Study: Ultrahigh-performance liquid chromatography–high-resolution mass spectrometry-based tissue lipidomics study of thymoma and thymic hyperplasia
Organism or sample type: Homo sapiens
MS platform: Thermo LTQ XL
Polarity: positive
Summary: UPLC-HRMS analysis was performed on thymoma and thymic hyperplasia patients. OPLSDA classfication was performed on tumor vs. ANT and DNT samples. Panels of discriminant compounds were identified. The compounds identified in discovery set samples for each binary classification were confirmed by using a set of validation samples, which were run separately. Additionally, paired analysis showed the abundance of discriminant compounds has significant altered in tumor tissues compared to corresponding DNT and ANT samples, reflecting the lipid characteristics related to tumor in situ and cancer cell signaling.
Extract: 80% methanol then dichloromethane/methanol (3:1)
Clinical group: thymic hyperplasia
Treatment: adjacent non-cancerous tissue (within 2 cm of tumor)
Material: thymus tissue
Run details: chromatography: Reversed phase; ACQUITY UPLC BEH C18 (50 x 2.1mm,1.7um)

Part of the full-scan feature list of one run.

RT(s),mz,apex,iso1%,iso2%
106,788.540,4.5e3,61,-
106,329.352,4.3e3,-,-
107,447.324,2.4e4,13,-
107,401.340,1.7e4,23,-
107,387.267,8.5e3,-,-
107,540.423,4.1e3,-,-
107,671.422,3.8e3,-,-
108,567.580,3.0e4,25,-
108,627.470,6.7e3,37,-
108,301.321,6.2e3,-,-
108,1168.847,3.4e3,107,-
109,593.440,2.2e4,59,-
109,536.368,4.8e3,-,-
109,394.261,4.3e3,-,-
109,332.292,3.5e3,-,-
110,111.091,6.8e4,-,-
110,327.336,3.1e4,15,-
110,355.367,2.4e4,16,-
110,550.444,1.4e4,42,-
110,473.339,5.2e3,29,-
110,486.334,4.4e3,-,-
111,196.842,5.3e3,-,-
111,1124.818,4.7e3,76,38
111,594.442,4.1e3,-,-
113,571.427,2.3e4,48,-
113,456.456,1.1e4,29,-
113,456.424,9.8e3,30,-
114,522.202,1.3e4,25,20
114,550.417,3.6e3,-,-
116,111.091,7.2e4,-,-
116,132.101,6.7e4,4,-
116,549.414,2.2e4,48,-
116,459.413,9.2e3,24,-
116,1080.793,6.7e3,53,-
116,272.221,4.0e3,-,-
117,238.094,8.0e3,-,-
117,420.278,3.4e3,-,-
118,645.627,6.0e4,30,5
118,218.060,4.0e3,-,-
119,353.352,6.0e4,13,-
119,527.401,1.4e4,47,-
119,273.493,4.0e3,-,-
120,358.307,1.0e4,-,-
120,1036.768,8.4e3,57,-
120,440.444,3.7e3,-,-
120,198.727,3.3e3,-,-
121,475.282,8.5e3,25,-
121,739.603,5.2e3,-,-
121,1169.849,4.3e3,61,-
121,341.304,3.9e3,-,-
121,825.529,3.8e3,-,-
121,1099.887,3.5e3,59,-
123,742.635,6.2e4,31,6
123,376.341,3.8e4,13,-
123,747.590,3.1e4,35,8
123,443.266,2.4e4,17,-
123,381.296,1.7e4,-,-
123,763.562,1.3e4,54,-
123,801.573,9.4e3,42,-
123,146.165,9.0e3,-,-
123,857.548,8.0e3,45,-
123,746.592,5.4e3,-,-
123,903.553,4.6e3,42,-
123,605.303,4.4e3,39,-
123,236.167,3.5e3,-,-
124,489.335,5.0e4,17,-
124,563.256,1.5e4,20,-
124,505.388,1.1e4,49,-
124,809.567,5.1e3,-,-
124,359.314,4.7e3,-,-
125,111.091,5.8e4,-,-
125,992.742,1.0e4,51,15
125,741.636,9.2e3,-,-
125,122.096,7.0e3,-,-
125,788.674,5.9e3,40,-
126,769.669,1.9e4,-,-
126,948.715,1.2e4,45,13
126,497.264,4.9e3,35,-
126,488.392,4.0e3,-,-
126,632.453,3.3e3,35,47
128,111.091,6.9e4,-,-
128,483.374,8.3e3,53,-
128,524.428,3.6e3,-,-
129,504.404,5.2e3,37,-
129,506.418,4.7e3,27,-
131,111.091,7.2e4,-,-
131,904.690,1.1e4,47,-
131,259.965,4.8e3,-,-
133,538.142,4.0e3,-,-
135,860.664,1.2e4,51,14
137,210.196,3.4e3,-,-
138,103.122,7.4e3,-,-
140,184.073,5.9e3,-,-
143,816.637,9.9e3,50,13
143,156.149,8.1e3,-,-
143,470.454,3.6e3,34,-
144,504.358,9.2e3,22,-
144,196.154,6.6e3,-,-
144,534.368,6.5e3,32,-
144,231.970,3.6e3,-,-
145,250.956,6.5e4,2,-
145,634.537,3.8e3,-,-
146,660.424,2.6e4,39,7
146,143.154,1.7e4,-,-
146,632.392,1.4e4,40,-
146,772.611,1.0e4,49,-
147,240.180,7.1e3,-,-
147,702.211,5.3e3,67,41
148,265.007,1.5e4,-,-
148,136.061,6.1e3,-,-
148,158.117,3.6e3,-,-
150,186.043,3.9e4,-,-
150,151.096,8.2e3,-,-
150,221.060,4.8e3,-,-
150,730.241,4.2e3,61,37
151,141.138,1.8e4,-,-
151,728.585,1.1e4,28,-
151,109.075,5.4e3,-,-
151,386.397,4.8e3,-,-
151,196.842,4.8e3,-,-
152,159.149,9.7e3,-,-
152,168.123,8.9e3,-,-
152,125.070,4.3e3,-,-
153,384.934,9.8e3,-,-
154,410.372,1.2e4,24,-
154,455.430,1.2e4,22,15
154,112.075,5.7e3,-,-
154,356.939,4.6e3,-,-
154,325.219,4.0e3,-,-
156,111.091,7.3e4,-,-
156,144.101,1.1e4,-,-
156,182.165,8.7e3,-,-
156,196.845,4.3e3,-,-
156,194.117,3.9e3,-,-
156,151.061,3.3e3,-,-
157,267.982,1.7e4,-,-
157,126.054,8.3e3,-,-
157,134.986,7.9e3,-,-
158,116.143,3.1e4,-,-
158,116.106,2.4e4,-,-
158,544.454,5.0e3,-,-
159,324.216,2.7e4,-,-
159,125.107,2.4e4,-,-
159,420.358,1.4e4,17,-
159,684.559,9.6e3,32,-
160,131.117,4.6e3,-,-
162,195.122,1.5e4,-,-
162,114.091,1.3e4,-,-
162,141.113,1.3e4,-,-
162,150.112,6.4e3,-,-
162,378.999,4.2e3,-,-
163,132.101,6.3e4,-,-
163,123.055,3.7e4,3,-
163,445.366,2.5e4,22,-
163,104.070,2.1e4,-,-
163,114.110,7.9e3,-,-
163,294.981,5.0e3,-,-
163,196.846,4.7e3,-,-
164,429.404,4.0e4,16,-
164,283.299,8.9e3,18,-
164,241.252,8.7e3,-,-
164,112.094,3.7e3,-,-
165,240.268,1.8e4,10,-
165,157.133,1.6e4,-,-
165,640.533,8.6e3,29,-
165,139.050,3.9e3,-,-
165,144.981,3.8e3,-,-
166,516.424,1.4e4,21,-
166,479.491,4.1e3,37,-
168,132.138,5.7e3,-,-
169,139.122,3.4e4,-,-
169,184.180,2.5e4,-,-
169,185.164,9.4e3,-,-
169,410.361,5.2e3,-,-
169,123.091,5.1e3,-,-
170,774.561,7.9e3,54,-
171,596.506,5.8e3,34,-
176,675.636,2.0e4,51,9
176,675.735,1.6e4,46,23
176,338.356,1.1e4,23,-
176,422.292,1.0e4,19,-
176,338.323,1.0e4,-,-
176,676.724,8.1e3,45,-
176,312.325,6.7e3,-,-
176,819.746,4.4e3,-,-
176,772.546,3.9e3,-,-
176,338.376,3.6e3,-,-
177,484.491,7.7e3,-,-
177,678.697,7.4e3,-,-
177,759.625,5.8e3,51,-
177,484.449,5.8e3,-,-
177,508.353,5.5e3,-,-
177,198.727,5.4e3,-,-
177,830.290,4.8e3,-,-
177,1031.983,3.5e3,114,-
178,1029.908,3.4e4,66,20
178,791.642,1.7e4,42,-
178,168.921,1.2e4,-,-
178,376.296,6.4e3,-,-
178,198.721,6.0e3,-,-
